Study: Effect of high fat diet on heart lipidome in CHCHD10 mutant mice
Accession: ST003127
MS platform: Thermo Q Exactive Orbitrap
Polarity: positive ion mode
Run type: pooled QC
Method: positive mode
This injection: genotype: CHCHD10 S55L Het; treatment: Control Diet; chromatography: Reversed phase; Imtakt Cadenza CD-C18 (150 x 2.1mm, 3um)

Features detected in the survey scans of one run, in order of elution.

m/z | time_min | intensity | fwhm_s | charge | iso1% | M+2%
834.7529 | 24.83 | 5.0e5 | 9 | - | - | -
942.8448 | 24.84 | 7.2e6 | 14 | 1 | 77 | -
782.5670 | 24.84 | 4.2e6 | 5 | - | - | -
896.7700 | 24.84 | 2.2e6 | 14 | - | - | -
1032.8910 | 24.84 | 1.4e6 | 22 | 1 | 72 | -
794.7219 | 24.84 | 1.1e6 | 19 | 1 | 66 | -
894.7958 | 24.84 | 9.3e5 | 7 | - | - | -
869.7532 | 24.84 | 8.7e5 | 5 | - | - | -
996.8884 | 24.84 | 6.9e5 | 6 | - | - | -
1064.9559 | 24.84 | 6.6e5 | 5 | - | - | -
550.4896 | 24.84 | 5.5e5 | 10 | - | - | -
836.6151 | 24.84 | 5.4e5 | 8 | - | - | -
663.9461 | 24.84 | 4.4e5 | 5 | - | - | -
808.7387 | 24.84 | 4.4e5 | 8 | - | - | -
589.5547 | 24.86 | 1.8e6 | 9 | 1 | 53 | -
870.7542 | 24.86 | 1.2e6 | 14 | 1 | 53 | -
389.3444 | 24.86 | 4.9e5 | 8 | - | - | -
977.8320 | 24.86 | 4.4e5 | 8 | - | - | -
845.7385 | 24.86 | 4.4e5 | 8 | - | - | -
587.5388 | 24.89 | 2.5e6 | 9 | 1 | 40 | -
891.7780 | 24.89 | 1.2e6 | 6 | 1 | 50 | -
600.5050 | 24.89 | 1.1e6 | 41 | - | - | -
853.7260 | 24.89 | 1.1e6 | 10 | 1 | 57 | -
1100.9015 | 24.89 | 1.1e6 | 12 | - | - | -
813.6540 | 24.89 | 8.7e5 | 14 | - | - | -
918.8803 | 24.89 | 5.0e5 | 9 | - | - | -
611.5384 | 24.89 | 4.6e5 | 10 | - | - | -
808.7730 | 24.91 | 6.8e6 | 9 | 1 | 60 | 14
563.5386 | 24.91 | 4.9e6 | 9 | 1 | 36 | -
962.8509 | 24.91 | 3.2e6 | 19 | 1 | 79 | -
673.5895 | 24.91 | 2.7e6 | 8 | 1 | 47 | -
843.7778 | 24.91 | 2.1e6 | 9 | 1 | 69 | -
951.7741 | 24.91 | 1.9e6 | 12 | 1 | 59 | -
944.9002 | 24.91 | 1.7e6 | 8 | 1 | 61 | -
535.5075 | 24.91 | 1.5e6 | 11 | 1 | 44 | -
865.7616 | 24.91 | 1.4e6 | 9 | 1 | 71 | -
695.5723 | 24.91 | 1.3e6 | 5 | - | - | -
1041.9543 | 24.91 | 1.2e6 | 4 | - | - | -
839.7460 | 24.91 | 1.1e6 | 7 | - | - | -
509.4917 | 24.91 | 9.7e5 | 4 | - | - | -
970.9135 | 24.91 | 8.2e5 | 7 | - | - | -
818.7652 | 24.91 | 7.1e5 | 6 | - | - | -
1000.9235 | 24.93 | 6.2e6 | 12 | 1 | 78 | -
631.5640 | 24.93 | 3.2e6 | 9 | 1 | 50 | -
561.5229 | 24.93 | 2.8e6 | 10 | 1 | 42 | -
537.5230 | 24.93 | 2.1e6 | 9 | 1 | 39 | -
969.8632 | 24.93 | 1.6e6 | 18 | - | - | -
792.5512 | 24.93 | 1.2e6 | 18 | - | - | -
782.7553 | 24.93 | 1.2e6 | 8 | - | - | -
817.7617 | 24.93 | 7.7e5 | 10 | - | - | -
782.5671 | 24.96 | 5.6e6 | 8 | 1 | 47 | -
925.7586 | 24.96 | 3.8e6 | 13 | 1 | 66 | -
391.2836 | 24.96 | 1.7e6 | 164 | - | - | -
808.5851 | 24.96 | 1.6e6 | 13 | - | - | -
961.8190 | 24.96 | 1.6e6 | 18 | - | - | -
785.5856 | 24.96 | 1.4e6 | 13 | - | - | -
1026.9360 | 24.96 | 1.0e6 | 16 | 1 | 85 | -
994.8736 | 24.96 | 9.7e5 | 12 | - | - | -
941.7903 | 24.96 | 8.8e5 | 17 | - | - | -
629.5493 | 24.96 | 7.5e5 | 11 | - | - | -
898.8208 | 24.96 | 4.4e5 | 19 | - | - | -
1074.8903 | 24.97 | 2.8e6 | 13 | 1 | 76 | 43
1040.9567 | 24.97 | 1.3e6 | 20 | - | - | -
1042.9092 | 24.97 | 7.2e5 | 13 | - | - | -
904.9246 | 25.00 | 4.2e6 | 13 | 1 | 77 | -
886.7802 | 25.00 | 6.6e5 | 10 | - | - | -
579.5338 | 25.02 | 5.8e6 | 10 | 1 | 34 | -
899.7434 | 25.02 | 3.0e6 | 13 | 1 | 54 | -
991.9320 | 25.02 | 2.2e6 | 10 | - | - | -
879.7457 | 25.02 | 1.9e6 | 14 | - | - | -
922.8750 | 25.04 | 3.0e6 | 10 | 1 | 43 | -
372.3184 | 25.04 | 1.8e6 | 161 | - | - | -
936.8895 | 25.06 | 3.4e6 | 10 | 1 | 61 | 26
1048.8726 | 25.06 | 2.6e6 | 11 | 1 | 55 | -
716.6318 | 25.06 | 2.0e6 | 8 | 1 | 55 | -
996.9306 | 25.06 | 1.0e6 | 8 | - | - | -
1070.8563 | 25.06 | 9.8e5 | 15 | 1 | 66 | -
1058.9975 | 25.06 | 8.8e5 | 5 | - | - | -
591.5701 | 25.06 | 6.1e5 | 13 | - | - | -
857.7547 | 25.08 | 2.1e6 | 9 | 1 | 49 | -
704.6314 | 25.08 | 1.7e6 | 7 | - | - | -
383.3664 | 25.08 | 1.5e6 | 7 | 1 | 35 | -
848.8032 | 25.08 | 1.2e6 | 9 | 1 | 54 | -
896.8106 | 25.08 | 9.3e5 | 12 | - | - | -
822.7890 | 25.08 | 7.9e5 | 12 | 1 | 53 | -
627.5329 | 25.08 | 7.3e5 | 8 | - | - | -
897.7266 | 25.08 | 6.2e5 | 12 | - | - | -
979.8487 | 25.08 | 5.5e5 | 8 | - | - | -
837.7706 | 25.08 | 5.2e5 | 8 | - | - | -
1008.8906 | 25.10 | 4.2e6 | 13 | 1 | 72 | -
917.7925 | 25.10 | 1.4e6 | 10 | - | - | -
891.7754 | 25.10 | 1.0e6 | 9 | 1 | 48 | -
989.8714 | 25.10 | 1.0e6 | 23 | - | - | -
943.8063 | 25.10 | 9.6e5 | 12 | 1 | 48 | -
901.7547 | 25.10 | 7.2e5 | 15 | - | - | -
1129.0075 | 25.10 | 7.0e5 | 17 | 1 | 92 | -
1102.9928 | 25.10 | 6.6e5 | 12 | 1 | 72 | -
386.3772 | 25.10 | 6.5e5 | 15 | - | - | -
715.6203 | 25.10 | 5.1e5 | 7 | - | - | -
922.8257 | 25.10 | 4.7e5 | 8 | - | - | -
863.7859 | 25.10 | 4.5e5 | 5 | - | - | -
758.5677 | 25.12 | 7.4e6 | 5 | 1 | 40 | -
784.5831 | 25.12 | 4.3e6 | 5 | 1 | 47 | -
810.5983 | 25.12 | 3.7e6 | 17 | 1 | 52 | -
760.5820 | 25.12 | 3.2e6 | 7 | 1 | 44 | -
881.7563 | 25.12 | 3.0e6 | 16 | - | - | -
970.8760 | 25.12 | 3.0e6 | 13 | 1 | 71 | -
671.5716 | 25.12 | 2.2e6 | 7 | 1 | 53 | -
812.6541 | 25.12 | 1.9e6 | 28 | - | - | -
787.6661 | 25.12 | 1.8e6 | 11 | - | - | -
813.6869 | 25.12 | 1.6e6 | 14 | - | - | -
834.5999 | 25.12 | 1.5e6 | 15 | - | - | -
792.5519 | 25.12 | 1.4e6 | 20 | 1 | 57 | -
856.7433 | 25.12 | 1.3e6 | 31 | - | - | -
806.5665 | 25.12 | 1.2e6 | 9 | - | - | -
794.5650 | 25.12 | 1.1e6 | 7 | - | - | -
853.7245 | 25.12 | 1.0e6 | 34 | - | - | -
836.6154 | 25.12 | 9.5e5 | 13 | - | - | -
795.6269 | 25.12 | 9.2e5 | 13 | - | - | -
813.6172 | 25.12 | 8.1e5 | 9 | - | - | -
746.5674 | 25.12 | 7.5e5 | 18 | - | - | -
612.5548 | 25.12 | 6.5e5 | 21 | - | - | -
766.5360 | 25.12 | 6.0e5 | 18 | - | - | -
870.7518 | 25.12 | 6.0e5 | 29 | - | - | -
797.7397 | 25.12 | 5.9e5 | 15 | - | - | -
987.8329 | 25.12 | 5.6e5 | 8 | - | - | -
816.7012 | 25.12 | 4.8e5 | 12 | - | - | -
790.5349 | 25.12 | 4.5e5 | 7 | - | - | -
871.7129 | 25.12 | 4.0e5 | 14 | - | - | -
639.5716 | 25.12 | 4.0e5 | 12 | - | - | -
923.7427 | 25.12 | 3.9e5 | 12 | - | - | -
388.3415 | 25.15 | 1.4e6 | 179 | - | - | -
1034.9070 | 25.15 | 1.3e6 | 23 | 1 | 84 | -
865.7618 | 25.15 | 1.2e6 | 8 | 1 | 57 | -
1155.0228 | 25.15 | 4.2e5 | 11 | - | - | -
866.8139 | 25.17 | 3.4e6 | 12 | 1 | 56 | 19
693.6357 | 25.17 | 1.4e6 | 8 | 1 | 22 | -
839.7468 | 25.17 | 9.4e5 | 8 | 1 | 57 | -
662.7150 | 25.17 | 5.4e5 | 7 | - | - | -
338.3411 | 25.17 | 5.4e5 | 148 | - | - | -
924.8391 | 25.17 | 3.9e5 | 18 | 1 | 65 | -
808.7732 | 25.19 | 2.6e6 | 7 | - | - | -
634.5392 | 25.19 | 6.9e5 | 64 | - | - | -
397.3820 | 25.19 | 5.4e5 | 4 | - | - | -
831.8012 | 25.19 | 4.3e5 | 11 | - | - | -
867.7758 | 25.21 | 6.5e6 | 8 | 1 | 57 | 21
758.5675 | 25.21 | 5.3e6 | 5 | 1 | 46 | -
845.7937 | 25.21 | 4.3e6 | 10 | 1 | 68 | 25
784.5829 | 25.21 | 3.3e6 | 5 | - | - | -
812.6125 | 25.21 | 1.7e6 | 5 | - | - | -
718.6481 | 25.21 | 1.5e6 | 8 | 1 | 65 | -
744.5520 | 25.21 | 1.4e6 | 7 | 1 | 43 | -
871.8089 | 25.21 | 1.4e6 | 10 | 1 | 58 | -
814.6304 | 25.21 | 1.2e6 | 5 | - | - | -
636.5546 | 25.21 | 7.6e5 | 30 | - | - | -
996.8883 | 25.21 | 7.5e5 | 18 | 1 | 72 | -
1090.9139 | 25.21 | 7.2e5 | 8 | 1 | 83 | -
835.6029 | 25.21 | 7.2e5 | 9 | - | - | -
796.6293 | 25.21 | 6.2e5 | 13 | - | - | -
735.0610 | 25.21 | 4.0e5 | 8 | - | - | -
819.7778 | 25.23 | 3.5e6 | 8 | 1 | 57 | 19
946.9141 | 25.23 | 3.4e6 | 8 | 1 | 73 | -
990.8821 | 25.23 | 2.7e6 | 11 | 1 | 76 | -
893.7905 | 25.23 | 2.2e6 | 10 | 1 | 65 | -
1028.9549 | 25.23 | 1.4e6 | 10 | 1 | 98 | -
972.9332 | 25.23 | 8.9e5 | 8 | 1 | 61 | -
979.8058 | 25.23 | 6.1e5 | 11 | 1 | 57 | -
764.5200 | 25.23 | 4.6e5 | 21 | - | - | -
659.5957 | 25.23 | 3.9e5 | 8 | - | - | -
841.7597 | 25.26 | 3.8e6 | 8 | 1 | 64 | 19
920.8981 | 25.26 | 2.5e6 | 7 | 1 | 61 | -
963.8313 | 25.26 | 2.5e6 | 11 | - | - | -
782.5674 | 25.26 | 2.1e6 | 7 | - | - | -
1042.9695 | 25.26 | 1.6e6 | 11 | 1 | 58 | 37
989.8485 | 25.26 | 6.6e5 | 10 | - | - | -
1017.9010 | 25.26 | 5.4e5 | 11 | - | - | -
1068.9849 | 25.26 | 3.9e5 | 11 | 1 | 60 | -
810.7888 | 25.28 | 8.2e6 | 8 | 1 | 57 | 15
537.5228 | 25.28 | 7.3e6 | 8 | 1 | 40 | 9
937.8156 | 25.28 | 5.5e6 | 10 | - | - | -
1016.9538 | 25.28 | 3.7e6 | 10 | 1 | 70 | 29
1002.9399 | 25.28 | 2.5e6 | 11 | 1 | 64 | 24
953.7907 | 25.28 | 1.1e6 | 10 | 1 | 68 | 33
793.7607 | 25.28 | 8.6e5 | 8 | 1 | 54 | -
815.7433 | 25.28 | 7.8e5 | 8 | 1 | 48 | -
1102.9196 | 25.28 | 6.2e5 | 8 | 1 | 68 | 61
894.8807 | 25.28 | 5.2e5 | 6 | 1 | 54 | -
964.8693 | 25.31 | 6.5e6 | 10 | 1 | 71 | -
911.7995 | 25.31 | 5.4e6 | 8 | 1 | 53 | 15
633.5800 | 25.31 | 9.6e5 | 10 | 1 | 60 | -
818.7940 | 25.31 | 4.1e5 | 10 | - | - | -
990.9389 | 25.33 | 3.9e6 | 8 | 1 | 71 | 22
976.9237 | 25.33 | 2.5e6 | 10 | 1 | 68 | 24
927.7745 | 25.33 | 1.1e6 | 8 | 1 | 54 | 23
607.5648 | 25.33 | 8.2e5 | 10 | 1 | 45 | -
950.9046 | 25.33 | 7.4e5 | 10 | 1 | 50 | -
1076.9036 | 25.33 | 6.4e5 | 8 | 1 | 78 | -
969.8203 | 25.33 | 4.5e5 | 10 | - | - | -
1010.9071 | 25.35 | 2.8e6 | 20 | 1 | 81 | -
885.7828 | 25.35 | 1.1e6 | 8 | 1 | 52 | -
964.9210 | 25.35 | 8.4e5 | 10 | 1 | 69 | -
510.5600 | 25.35 | 6.5e5 | 7 | - | - | -
897.8260 | 25.35 | 4.6e5 | 10 | - | - | -
1098.8855 | 25.35 | 4.4e5 | 7 | - | - | -
914.8507 | 25.37 | 8.5e6 | 15 | 1 | 64 | -
940.8657 | 25.37 | 7.4e6 | 14 | 1 | 68 | -
972.8918 | 25.37 | 4.8e6 | 12 | 1 | 69 | -
1036.9218 | 25.37 | 1.4e6 | 15 | - | - | -
919.8058 | 25.37 | 9.2e5 | 11 | 1 | 35 | -
890.8119 | 25.37 | 7.1e5 | 10 | - | - | -
945.8204 | 25.37 | 6.0e5 | 12 | 1 | 75 | -
661.9511 | 25.37 | 5.2e5 | 139 | - | - | -
818.7211 | 25.37 | 4.2e5 | 35 | - | - | -
738.0577 | 25.37 | 4.1e5 | 133 | - | - | -
966.8808 | 25.40 | 4.5e6 | 15 | 1 | 65 | -
1127.0591 | 25.40 | 4.4e6 | 8 | 1 | 85 | 37
998.9044 | 25.40 | 8.5e5 | 15 | 1 | 63 | -
850.8189 | 25.40 | 8.5e5 | 8 | 1 | 69 | -
1157.0385 | 25.40 | 6.9e5 | 11 | 1 | 90 | -
1131.0216 | 25.40 | 6.7e5 | 22 | 1 | 103 | -
1105.0084 | 25.40 | 3.8e5 | 10 | 1 | 81 | -
946.8765 | 25.42 | 8.1e6 | 11 | 1 | 73 | 29
1037.9262 | 25.44 | 8.2e5 | 14 | - | - | -
971.8355 | 25.44 | 3.9e5 | 17 | 1 | 67 | -
920.8610 | 25.47 | 5.8e6 | 12 | 1 | 63 | 25
675.6765 | 25.47 | 2.3e6 | 7 | 1 | 49 | 11
1026.9922 | 25.47 | 7.4e5 | 7 | 1 | 75 | -
664.4560 | 25.47 | 6.1e5 | 136 | - | - | -
880.7463 | 25.47 | 4.8e5 | 27 | - | - | -
736.0608 | 25.47 | 3.9e5 | 139 | - | - | -
676.9982 | 25.47 | 3.8e5 | 70 | - | - | -
827.7081 | 25.47 | 3.8e5 | 22 | 1 | 55 | -
784.5833 | 25.49 | 5.7e6 | 6 | 1 | 52 | -
810.5987 | 25.49 | 4.3e6 | 6 | 1 | 58 | -
942.8820 | 25.49 | 3.4e6 | 22 | - | - | -
787.6659 | 25.49 | 3.3e6 | 6 | - | - | -
813.6857 | 25.49 | 3.2e6 | 9 | - | - | -
812.6129 | 25.49 | 2.8e6 | 6 | 1 | 43 | -
768.5523 | 25.49 | 2.6e6 | 6 | 1 | 51 | -
668.6326 | 25.49 | 2.5e6 | 6 | 1 | 49 | 10
814.6291 | 25.49 | 2.5e6 | 7 | - | - | -
782.5679 | 25.49 | 2.4e6 | 6 | 1 | 48 | -
744.5526 | 25.49 | 2.0e6 | 6 | 1 | 44 | -
834.5991 | 25.49 | 1.6e6 | 6 | 1 | 55 | -
746.5673 | 25.49 | 1.5e6 | 6 | - | - | -
808.5828 | 25.49 | 1.4e6 | 6 | - | - | -
836.6138 | 25.49 | 1.3e6 | 6 | - | - | -
895.8498 | 25.49 | 1.0e6 | 12 | 1 | 38 | -
806.5670 | 25.49 | 1.0e6 | 6 | - | - | -
858.8256 | 25.49 | 8.9e5 | 10 | 1 | 58 | -
795.6258 | 25.49 | 8.5e5 | 6 | - | - | -
734.5678 | 25.49 | 7.5e5 | 7 | - | - | -
680.6320 | 25.49 | 6.9e5 | 7 | - | - | -
673.5885 | 25.49 | 6.7e5 | 7 | 1 | 49 | -
806.7946 | 25.49 | 6.2e5 | 13 | 1 | 51 | -
748.5254 | 25.49 | 5.8e5 | 9 | - | - | -
752.5582 | 25.49 | 5.7e5 | 4 | - | - | -
1020.9568 | 25.49 | 5.2e5 | 6 | - | - | -
854.7276 | 25.49 | 4.3e5 | 24 | - | - | -
836.7675 | 25.49 | 4.3e5 | 15 | 1 | 81 | -
662.5704 | 25.49 | 3.9e5 | 57 | - | - | -
832.8096 | 25.51 | 9.9e5 | 10 | 1 | 58 | -
386.3772 | 25.51 | 4.5e5 | 9 | - | - | -
974.9461 | 25.54 | 7.2e5 | 10 | 1 | 66 | -
619.6013 | 25.54 | 5.9e5 | 10 | - | - | -
916.8669 | 25.56 | 7.8e6 | 10 | 1 | 69 | 22
591.5699 | 25.56 | 4.5e6 | 8 | 1 | 45 | -
869.7911 | 25.56 | 2.9e6 | 7 | 1 | 55 | 18
1012.9224 | 25.56 | 2.1e6 | 14 | 1 | 69 | -
895.8066 | 25.56 | 2.0e6 | 10 | 1 | 60 | -
847.8097 | 25.56 | 1.3e6 | 7 | 1 | 72 | 15
991.8633 | 25.56 | 1.1e6 | 10 | - | - | -
1044.9860 | 25.56 | 1.1e6 | 10 | 1 | 61 | 24
1018.9143 | 25.56 | 1.0e6 | 10 | 1 | 64 | -
948.9301 | 25.56 | 1.0e6 | 7 | 1 | 68 | -
921.8215 | 25.56 | 9.4e5 | 10 | 1 | 51 | -
617.5854 | 25.56 | 8.9e5 | 11 | 1 | 33 | -
873.8247 | 25.56 | 6.6e5 | 8 | 1 | 66 | -
1071.0003 | 25.56 | 5.0e5 | 10 | 1 | 60 | 29
899.8397 | 25.56 | 3.8e5 | 10 | 1 | 49 | -
618.5123 | 25.56 | 3.8e5 | 122 | - | - | -
838.8204 | 25.58 | 4.8e6 | 9 | 1 | 64 | 18
565.5542 | 25.58 | 3.1e6 | 9 | 1 | 44 | 9
992.8987 | 25.58 | 1.5e6 | 28 | 1 | 97 | -
965.8475 | 25.58 | 1.5e6 | 9 | 1 | 33 | -
632.5275 | 25.58 | 6.4e5 | 155 | - | - | -
1030.9705 | 25.58 | 5.8e5 | 14 | 1 | 69 | -
593.5843 | 25.58 | 5.0e5 | 14 | 1 | 53 | -
1097.0137 | 25.58 | 4.0e5 | 9 | 1 | 90 | -
939.8301 | 25.61 | 1.2e6 | 9 | 1 | 37 | -
397.1576 | 25.61 | 7.3e5 | 132 | - | - | -
843.7757 | 25.61 | 6.9e5 | 9 | 1 | 52 | -
1018.9701 | 25.63 | 6.6e5 | 10 | 1 | 82 | 26
664.9449 | 25.63 | 3.8e5 | 136 | - | - | -
968.8980 | 25.65 | 3.1e6 | 13 | 1 | 69 | -
909.8652 | 25.65 | 2.8e6 | 9 | 1 | 39 | 15
782.5681 | 25.65 | 1.5e6 | 6 | - | - | -
1193.1083 | 25.65 | 7.0e5 | 9 | 1 | 68 | -
808.5825 | 25.65 | 5.9e5 | 10 | 1 | 30 | -
1020.9302 | 25.65 | 5.4e5 | 25 | 1 | 68 | -
884.8413 | 25.65 | 4.8e5 | 13 | 1 | 61 | -
943.8862 | 25.68 | 2.1e6 | 20 | - | - | -
994.9131 | 25.68 | 1.4e6 | 16 | 1 | 72 | -
1000.9224 | 25.70 | 1.0e6 | 13 | 1 | 70 | -
1038.9376 | 25.70 | 9.0e5 | 15 | 1 | 81 | -
923.8811 | 25.70 | 8.0e5 | 16 | 1 | 48 | -
918.8433 | 25.70 | 4.0e5 | 10 | - | - | -
974.9080 | 25.73 | 3.1e6 | 12 | 1 | 71 | 26
878.8521 | 25.73 | 4.3e5 | 10 | 1 | 75 | -
419.1395 | 25.73 | 4.1e5 | 123 | - | - | -
948.8923 | 25.75 | 2.2e6 | 13 | 1 | 63 | -
1178.0963 | 25.75 | 4.9e5 | 9 | 1 | 103 | 51
737.0567 | 25.78 | 7.2e5 | 137 | - | - | -
970.9142 | 25.80 | 1.7e6 | 13 | 1 | 64 | -
860.8416 | 25.80 | 9.7e5 | 12 | 1 | 60 | 12
645.6170 | 25.80 | 5.9e5 | 9 | 1 | 44 | -
944.8991 | 25.83 | 3.5e6 | 13 | 1 | 70 | 23
1014.9395 | 25.83 | 1.9e6 | 13 | 1 | 77 | -
660.9518 | 25.83 | 4.5e5 | 132 | - | - | -
918.8833 | 25.85 | 7.3e6 | 10 | 1 | 67 | 21
834.8259 | 25.85 | 1.2e6 | 9 | 1 | 62 | 15
923.8383 | 25.85 | 9.9e5 | 9 | 1 | 55 | 19
949.8529 | 25.85 | 3.9e5 | 10 | 1 | 58 | -
892.8678 | 25.88 | 7.0e6 | 9 | 1 | 64 | 20
619.6015 | 25.88 | 1.4e6 | 9 | 1 | 51 | 14
663.9480 | 25.88 | 4.7e5 | 135 | - | - | -
808.8108 | 25.88 | 4.4e5 | 10 | 1 | 47 | -
988.9246 | 25.90 | 5.8e6 | 10 | 1 | 70 | 29
897.8226 | 25.90 | 9.6e5 | 9 | 1 | 62 | 22
976.9642 | 25.90 | 3.8e5 | 9 | 1 | 71 | -
962.9090 | 25.93 | 4.9e6 | 10 | 1 | 62 | 26
866.8526 | 25.93 | 2.4e6 | 9 | 1 | 57 | 19
593.5860 | 25.93 | 1.2e6 | 9 | 1 | 41 | 9
993.8802 | 25.93 | 4.6e5 | 10 | - | - | -
1022.9457 | 25.93 | 4.1e5 | 14 | 1 | 66 | -
871.8071 | 25.93 | 4.0e5 | 7 | 1 | 56 | -
937.8973 | 25.95 | 1.1e6 | 16 | 1 | 51 | 23
996.9304 | 25.98 | 9.4e5 | 13 | 1 | 70 | 26
848.8384 | 26.00 | 4.0e5 | 14 | 1 | 54 | 17
950.9097 | 26.03 | 9.7e5 | 16 | 1 | 67 | 25
1002.9401 | 26.05 | 7.4e5 | 12 | 1 | 73 | 31
976.9247 | 26.11 | 8.5e5 | 14 | 1 | 63 | -
972.9313 | 26.14 | 1.4e6 | 11 | 1 | 74 | 24
946.9155 | 26.18 | 2.9e6 | 10 | 1 | 68 | 24
862.8580 | 26.18 | 6.3e5 | 14 | 1 | 62 | 17
1042.9710 | 26.18 | 4.3e5 | 13 | - | - | -
1016.9559 | 26.22 | 1.1e6 | 9 | 1 | 72 | 33
647.6334 | 26.22 | 4.4e5 | 9 | 1 | 50 | 15
920.8998 | 26.23 | 2.4e6 | 8 | 1 | 69 | 21
990.9404 | 26.28 | 9.9e5 | 10 | 1 | 71 | 35
894.8842 | 26.31 | 7.0e5 | 8 | 1 | 65 | -
965.9291 | 26.31 | 4.2e5 | 20 | - | - | -
782.5693 | 26.40 | 8.1e5 | 4 | 1 | 47 | -
782.5696 | 26.46 | 5.2e5 | 6 | 1 | 45 | -
890.8890 | 26.53 | 4.1e5 | 12 | 1 | 68 | 20
974.9468 | 26.54 | 5.4e5 | 10 | 1 | 67 | 27
782.5684 | 26.59 | 1.8e6 | 3 | 1 | 50 | -
808.5834 | 26.59 | 5.3e5 | 3 | 1 | 52 | -
948.9310 | 26.62 | 5.8e5 | 9 | 1 | 69 | 21
782.5689 | 26.82 | 1.1e6 | 2 | 1 | 48 | -
812.6545 | 26.85 | 6.6e5 | 3 | 1 | 49 | -
441.1215 | 26.94 | 4.2e5 | 127 | - | - | -
1125.0510 | 26.94 | 6.9e5 | 9 | 1 | 84 | 32
1099.0351 | 26.94 | 4.2e5 | 11 | 1 | 85 | -
782.5690 | 27.22 | 7.3e5 | 2 | 1 | 47 | -
1127.0671 | 27.32 | 5.2e5 | 7 | 1 | 78 | -
365.1051 | 27.38 | 4.9e5 | 10 | 1 | 15 | -
830.5683 | 27.40 | 9.3e5 | 3 | - | - | -
553.3894 | 27.40 | 4.2e5 | 7 | 1 | 33 | -
362.9256 | 27.40 | 4.3e5 | 11 | - | - | -
430.9131 | 27.43 | 5.2e5 | 9 | - | - | -
393.2970 | 27.43 | 4.9e5 | 16 | - | - | -
498.9007 | 27.43 | 3.9e5 | 7 | - | - | -
566.8881 | 27.43 | 3.8e5 | 7 | - | - | -
874.7836 | 27.45 | 8.1e6 | 6 | 1 | 59 | -
902.8141 | 27.45 | 7.2e6 | 9 | 1 | 61 | -
789.6177 | 27.45 | 6.6e6 | 10 | - | - | -
848.7679 | 27.45 | 6.3e6 | 9 | 1 | 57 | -
850.7830 | 27.45 | 5.5e6 | 9 | 1 | 54 | 17
900.7987 | 27.45 | 5.2e6 | 9 | 1 | 68 | -
897.7288 | 27.45 | 3.6e6 | 7 | 1 | 48 | 29
812.6540 | 27.45 | 3.3e6 | 6 | 1 | 39 | -
895.7131 | 27.45 | 3.1e6 | 6 | 1 | 58 | -
923.7442 | 27.45 | 2.8e6 | 7 | 1 | 59 | -
787.6650 | 27.45 | 2.6e6 | 9 | 1 | 49 | 9
822.7521 | 27.45 | 2.5e6 | 9 | 1 | 66 | -
599.5023 | 27.45 | 2.5e6 | 9 | 1 | 45 | -
846.7523 | 27.45 | 2.2e6 | 9 | 1 | 64 | -
872.7682 | 27.45 | 2.2e6 | 9 | 1 | 75 | -
813.6848 | 27.45 | 2.1e6 | 10 | - | - | -
898.7834 | 27.45 | 2.1e6 | 9 | 1 | 59 | -
871.7130 | 27.45 | 2.1e6 | 7 | 1 | 44 | 15
881.7550 | 27.45 | 2.0e6 | 6 | 1 | 53 | 25
869.6976 | 27.45 | 2.0e6 | 7 | 1 | 75 | -
921.7285 | 27.45 | 1.9e6 | 7 | 1 | 65 | -
814.6291 | 27.45 | 1.6e6 | 10 | - | - | -
879.7396 | 27.45 | 1.6e6 | 6 | 1 | 53 | -
795.6275 | 27.45 | 1.6e6 | 6 | 1 | 66 | -
815.6958 | 27.45 | 1.5e6 | 9 | 1 | 43 | 12
907.7692 | 27.45 | 1.4e6 | 6 | 1 | 67 | -
